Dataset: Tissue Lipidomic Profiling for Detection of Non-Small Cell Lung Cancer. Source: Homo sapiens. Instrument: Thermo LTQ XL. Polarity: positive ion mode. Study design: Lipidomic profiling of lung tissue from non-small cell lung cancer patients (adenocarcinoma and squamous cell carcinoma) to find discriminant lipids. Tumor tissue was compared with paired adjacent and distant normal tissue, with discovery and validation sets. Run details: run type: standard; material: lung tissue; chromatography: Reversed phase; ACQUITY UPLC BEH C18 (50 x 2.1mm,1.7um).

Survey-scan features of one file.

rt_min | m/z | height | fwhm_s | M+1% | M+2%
13.03 | 180.1019 | 1.0e5 | 22 | - | -
13.03 | 361.3661 | 9.3e4 | 7 | - | -
13.03 | 237.1526 | 8.8e4 | 18 | - | -
13.03 | 565.5671 | 8.4e4 | 12 | - | -
13.05 | 352.2459 | 1.2e5 | 23 | - | -
13.05 | 443.0353 | 1.1e5 | 18 | - | -
13.05 | 121.1271 | 9.4e4 | 9 | - | -
13.09 | 251.2004 | 1.2e5 | 13 | - | -
13.09 | 186.1852 | 9.1e4 | 11 | - | -
13.09 | 162.1488 | 8.7e4 | 11 | - | -
13.10 | 292.1277 | 1.0e5 | 12 | - | -
13.12 | 129.1024 | 8.7e4 | 11 | - | -
13.14 | 146.0924 | 1.1e5 | 46 | - | -
13.14 | 256.2271 | 9.6e4 | 6 | - | -
13.16 | 473.2652 | 1.4e5 | 180 | - | -
13.16 | 113.0601 | 1.3e5 | 38 | - | -
13.16 | 213.1597 | 1.2e5 | 31 | - | -
13.18 | 605.5116 | 1.6e5 | 9 | - | -
13.18 | 136.0758 | 1.3e5 | 33 | - | -
13.20 | 346.3316 | 1.8e5 | 109 | - | -
13.20 | 297.2619 | 1.8e5 | 69 | - | -
13.20 | 331.3401 | 1.4e5 | 16 | - | -
13.20 | 792.5972 | 1.4e5 | 9 | - | -
13.22 | 406.3519 | 3.3e5 | 20 | - | -
13.22 | 334.2353 | 1.6e5 | 354 | - | -
13.22 | 450.0832 | 1.4e5 | 16 | - | -
13.22 | 182.9852 | 1.2e5 | 9 | - | -
13.22 | 480.3532 | 1.1e5 | 39 | - | -
13.22 | 512.5042 | 1.1e5 | 7 | - | -
13.22 | 195.1591 | 1.1e5 | 26 | - | -
13.24 | 356.3159 | 1.9e5 | 28 | - | -
13.24 | 144.1747 | 1.7e5 | 21 | - | -
13.24 | 186.1125 | 1.5e5 | 347 | - | -
13.24 | 142.1227 | 1.5e5 | 19 | - | -
13.24 | 246.2427 | 1.4e5 | 287 | - | -
13.24 | 429.3407 | 1.4e5 | 11 | - | -
13.24 | 236.1675 | 1.2e5 | 19 | - | -
13.24 | 285.3345 | 1.1e5 | 7 | - | -
13.26 | 286.2376 | 2.3e5 | 20 | - | -
13.26 | 332.3313 | 1.9e5 | 14 | - | -
13.26 | 556.4424 | 1.5e5 | 147 | - | -
13.26 | 507.2722 | 1.4e5 | 277 | - | -
13.28 | 512.4160 | 2.1e5 | 30 | - | -
13.28 | 311.1642 | 1.9e5 | 28 | - | -
13.28 | 311.3138 | 1.8e5 | 8 | - | -
13.28 | 266.1232 | 1.7e5 | 19 | - | -
13.28 | 448.3033 | 1.6e5 | 40 | - | -
13.28 | 322.2953 | 1.2e5 | 111 | - | -
13.30 | 770.6134 | 4.9e5 | 16 | - | -
13.30 | 457.4361 | 3.0e5 | 32 | - | -
13.30 | 374.3028 | 2.4e5 | 30 | - | -
13.30 | 502.3162 | 2.4e5 | 48 | - | -
13.30 | 526.4316 | 2.2e5 | 30 | - | -
13.30 | 496.4208 | 2.0e5 | 19 | - | -
13.30 | 361.3656 | 2.0e5 | 18 | - | -
13.30 | 177.1023 | 1.7e5 | 127 | - | -
13.30 | 394.3528 | 1.7e5 | 29 | - | -
13.30 | 614.4837 | 1.5e5 | 8 | - | -
13.32 | 338.3204 | 2.7e5 | 16 | - | -
13.32 | 382.3313 | 2.1e5 | 28 | - | -
13.32 | 451.3222 | 1.9e5 | 42 | - | -
13.32 | 340.3939 | 1.7e5 | 13 | - | -
13.32 | 283.2825 | 1.6e5 | 73 | - | -
13.32 | 101.5810 | 1.5e5 | 19 | - | -
13.32 | 571.1429 | 1.5e5 | 66 | - | -
13.32 | 1103.6327 | 1.5e5 | 15 | - | -
13.32 | 372.3470 | 1.5e5 | 9 | - | -
13.32 | 471.4158 | 1.4e5 | 16 | - | -
13.32 | 470.4398 | 1.4e5 | 9 | - | -
13.32 | 351.3453 | 1.2e5 | 9 | - | -
13.34 | 360.3233 | 4.7e5 | 21 | - | -
13.34 | 409.3382 | 2.6e5 | 19 | - | -
13.34 | 435.3638 | 2.6e5 | 25 | - | -
13.34 | 406.2936 | 2.3e5 | 23 | - | -
13.34 | 406.3011 | 2.3e5 | 20 | - | -
13.34 | 503.4418 | 2.2e5 | 13 | - | -
13.34 | 322.3186 | 2.2e5 | 25 | - | -
13.34 | 1047.7961 | 1.8e5 | 9 | - | -
13.34 | 138.0550 | 1.6e5 | 360 | - | -
13.34 | 828.6190 | 1.3e5 | 20 | - | -
13.36 | 412.3784 | 4.7e5 | 27 | - | -
13.36 | 406.3572 | 3.1e5 | 13 | - | -
13.36 | 436.3407 | 2.4e5 | 22 | - | -
13.36 | 420.2144 | 2.4e5 | 23 | - | -
13.36 | 271.3187 | 2.3e5 | 28 | - | -
13.36 | 138.0913 | 1.9e5 | 22 | - | -
13.36 | 425.3046 | 1.8e5 | 22 | - | -
13.36 | 818.6118 | 1.7e5 | 27 | - | -
13.36 | 584.5616 | 1.6e5 | 9 | - | -
13.36 | 449.1178 | 1.5e5 | 16 | - | -
13.38 | 750.5556 | 4.8e5 | 42 | - | -
13.38 | 493.3494 | 4.8e5 | 23 | - | -
13.38 | 744.5919 | 3.5e5 | 20 | - | -
13.38 | 327.2530 | 2.1e5 | 26 | - | -
13.38 | 337.3295 | 2.0e5 | 30 | - | -
13.38 | 424.2822 | 1.9e5 | 20 | - | -
13.38 | 350.3262 | 1.7e5 | 8 | - | -
13.38 | 848.2722 | 1.7e5 | 6 | - | -
13.38 | 449.0580 | 1.6e5 | 51 | - | -
13.38 | 293.9896 | 1.6e5 | 19 | - | -
